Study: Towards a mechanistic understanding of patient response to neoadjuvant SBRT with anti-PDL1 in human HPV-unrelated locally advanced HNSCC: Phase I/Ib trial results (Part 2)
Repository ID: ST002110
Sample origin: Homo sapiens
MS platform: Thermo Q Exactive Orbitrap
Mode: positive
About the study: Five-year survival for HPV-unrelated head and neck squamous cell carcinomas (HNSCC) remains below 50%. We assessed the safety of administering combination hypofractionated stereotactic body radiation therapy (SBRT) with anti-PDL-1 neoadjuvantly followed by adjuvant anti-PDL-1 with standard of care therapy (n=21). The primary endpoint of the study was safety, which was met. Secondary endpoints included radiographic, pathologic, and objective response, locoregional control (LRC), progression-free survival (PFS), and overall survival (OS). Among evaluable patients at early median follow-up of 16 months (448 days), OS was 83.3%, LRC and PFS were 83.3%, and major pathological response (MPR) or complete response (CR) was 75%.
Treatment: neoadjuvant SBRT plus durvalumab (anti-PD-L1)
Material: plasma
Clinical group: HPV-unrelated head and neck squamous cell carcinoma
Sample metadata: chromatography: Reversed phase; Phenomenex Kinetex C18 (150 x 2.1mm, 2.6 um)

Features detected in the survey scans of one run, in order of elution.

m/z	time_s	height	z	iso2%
127.075	53	3.5e4	-	-
187.985	53	3.4e4	-	-
168.013	53	3.0e4	-	-
112.519	53	5.3e4	-	-
388.020	53	4.5e4	-	-
96.044	53	4.3e4	-	-
205.097	53	3.9e4	-	-
139.003	53	3.8e4	-	-
147.029	53	3.5e4	-	-
174.112	53	2.9e4	-	-
86.060	53	1.9e5	-	-
169.097	53	5.8e4	-	-
130.977	53	5.4e4	-	-
142.967	53	3.8e4	-	-
155.974	53	3.5e4	-	-
252.174	53	3.0e4	-	-
91.054	53	3.0e4	-	-
148.988	53	2.3e4	-	-
101.060	54	6.9e4	-	-
195.525	54	5.7e4	-	-
434.991	54	4.5e4	-	-
324.001	54	4.0e4	-	-
117.066	54	4.0e4	-	-
143.107	54	3.2e4	-	-
181.122	54	3.2e4	-	-
137.964	54	2.8e4	-	-
142.086	54	3.5e4	-	-
136.062	54	2.6e4	-	-
142.991	54	9.6e4	-	-
182.014	54	4.1e4	-	-
185.128	54	3.3e4	-	-
365.995	54	3.3e4	-	-
70.065	55	8.0e4	-	-
175.024	55	5.3e4	-	-
69.070	55	4.7e4	-	-
185.988	55	3.5e4	-	-
94.065	55	2.8e4	-	-
160.133	55	5.9e4	-	-
131.974	55	5.1e4	-	-
696.018	55	4.4e4	-	-
127.087	55	3.7e4	-	-
113.107	55	3.3e4	-	-
339.037	55	3.1e4	-	-
101.011	55	3.3e4	-	-
97.040	55	2.9e4	-	-
175.012	56	1.9e5	-	-
196.024	56	4.8e4	-	-
175.119	56	2.7e4	-	-
386.990	56	6.3e4	-	-
708.038	56	4.9e4	-	-
694.019	56	4.5e4	-	-
241.154	56	4.1e4	-	-
127.075	56	4.0e4	-	-
152.071	56	3.9e4	-	-
344.013	56	3.2e5	-	-
172.977	56	2.1e5	-	-
363.036	56	1.4e5	-	-
695.018	56	8.8e4	-	-
139.075	56	8.7e4	-	-
368.995	56	4.7e4	-	-
305.018	56	4.6e4	-	-
83.085	56	3.4e4	-	-
160.097	56	3.3e4	-	-
89.507	56	3.3e4	-	-
220.051	56	2.9e4	-	-
163.075	56	2.9e4	-	-
155.070	56	2.9e4	-	-
302.019	57	2.3e5	-	-
385.991	57	1.2e5	-	-
214.003	57	7.1e4	-	-
112.520	57	6.8e4	-	-
142.123	57	6.2e4	-	-
115.075	57	5.3e4	-	-
158.117	57	4.8e4	-	-
199.169	57	3.5e4	-	-
129.055	57	3.5e4	-	-
238.952	57	3.5e4	-	-
391.986	57	3.4e4	-	-
157.097	57	2.8e4	-	-
691.011	57	4.1e4	-	-
88.503	57	3.7e4	-	-
120.025	57	5.4e4	-	-
175.511	58	1.8e5	-	-
179.093	58	3.9e4	-	-
716.022	58	3.8e4	-	-
146.980	58	3.6e4	-	-
143.118	58	9.2e4	-	-
120.102	58	5.8e4	-	-
134.106	58	4.8e4	-	-
158.081	58	3.9e4	-	-
185.115	58	4.4e4	-	-
142.987	58	3.0e4	-	-
174.112	58	2.7e4	-	-
173.081	58	2.6e4	-	-
112.076	58	2.6e4	-	-
124.039	59	3.3e4	-	-
85.028	59	2.6e4	-	-
73.065	59	4.3e4	-	-
143.107	59	3.1e4	-	-
201.972	59	2.9e4	-	-
136.062	59	2.8e4	-	-
196.045	59	2.1e4	-	-
252.174	59	2.1e4	-	-
88.023	60	3.1e4	-	-
99.080	60	2.8e4	-	-
203.066	60	2.5e4	-	-
128.071	60	4.0e4	-	-
123.080	60	2.7e4	-	-
95.044	60	2.6e4	-	-
98.060	60	5.6e4	-	-
101.096	60	3.0e4	-	-
237.954	61	8.8e4	-	-
477.104	61	8.4e4	-	-
127.123	61	6.5e4	-	-
85.065	61	5.9e4	-	-
339.011	61	5.0e4	-	-
127.075	61	4.0e4	-	-
235.169	61	3.9e4	-	-
250.147	61	3.2e4	-	-
379.043	61	3.0e4	-	-
417.962	61	2.9e4	-	-
194.096	61	2.7e4	-	-
181.122	61	2.5e4	-	-
164.067	61	2.4e4	-	-
125.060	61	2.3e4	-	-
144.138	61	9.3e4	-	-
79.018	61	7.5e4	-	-
336.018	61	5.4e4	-	-
176.128	61	3.6e4	-	-
488.960	61	3.6e4	-	-
151.075	61	2.0e4	-	-
348.013	61	1.0e5	-	-
174.012	61	4.7e4	-	-
276.144	61	3.6e4	-	-
163.075	61	3.6e4	-	-
157.994	61	3.4e4	-	-
147.029	61	2.8e4	-	-
101.509	62	6.6e4	-	-
119.014	62	2.6e4	-	-
130.123	62	2.7e4	-	-
101.011	62	3.3e4	-	-
143.930	63	5.7e4	-	-
92.071	63	4.3e4	-	-
116.524	63	3.6e4	-	-
238.952	63	3.4e4	-	-
69.994	63	2.8e4	-	-
91.006	63	1.6e5	-	-
194.117	63	7.4e4	-	-
162.149	63	7.3e4	-	-
141.102	63	5.3e4	-	-
198.052	63	3.6e4	-	-
162.058	63	3.3e4	-	-
224.988	63	2.5e4	-	-
139.087	64	3.5e4	-	-
138.480	64	3.3e4	-	-
252.943	64	2.9e4	-	-
94.065	64	2.7e4	-	-
126.091	64	2.4e4	-	-
129.055	64	2.8e4	-	-
145.981	64	2.2e4	-	-
199.999	64	2.4e4	-	-
154.050	65	1.7e5	-	-
184.060	65	5.0e4	-	-
386.990	65	3.3e4	-	-
101.011	65	2.7e4	-	-
163.075	65	2.4e4	-	-
181.026	65	1.2e5	-	-
95.044	65	3.1e4	-	-
126.055	65	2.3e4	-	-
84.960	65	1.8e4	-	-
145.134	65	9.4e4	-	-
373.015	65	9.2e4	-	-
226.083	65	6.2e4	-	-
142.967	65	3.9e4	-	-
254.161	65	3.3e4	-	-
173.081	65	3.1e4	-	-
288.004	65	2.9e4	-	-
105.091	65	2.8e4	-	-
218.138	66	2.0e5	-	-
115.954	66	2.7e4	-	-
99.014	66	2.8e4	-	-
201.972	66	2.1e4	-	-
370.023	67	1.5e5	-	-
143.997	67	8.8e4	-	-
146.081	67	7.2e4	-	-
78.999	67	3.6e4	-	-
160.097	67	3.0e4	-	-
201.976	67	3.0e4	-	-
305.018	67	2.6e4	-	-
85.028	67	2.4e4	-	-
116.082	67	2.3e4	-	-
94.545	67	2.3e4	-	-
127.075	67	3.8e4	-	-
181.122	67	3.2e4	-	-
196.045	67	2.9e4	-	-
83.536	67	2.7e4	-	-
109.022	67	2.4e4	-	-
157.122	67	2.3e4	-	-
152.036	67	2.6e4	-	-
227.200	67	2.4e4	-	-
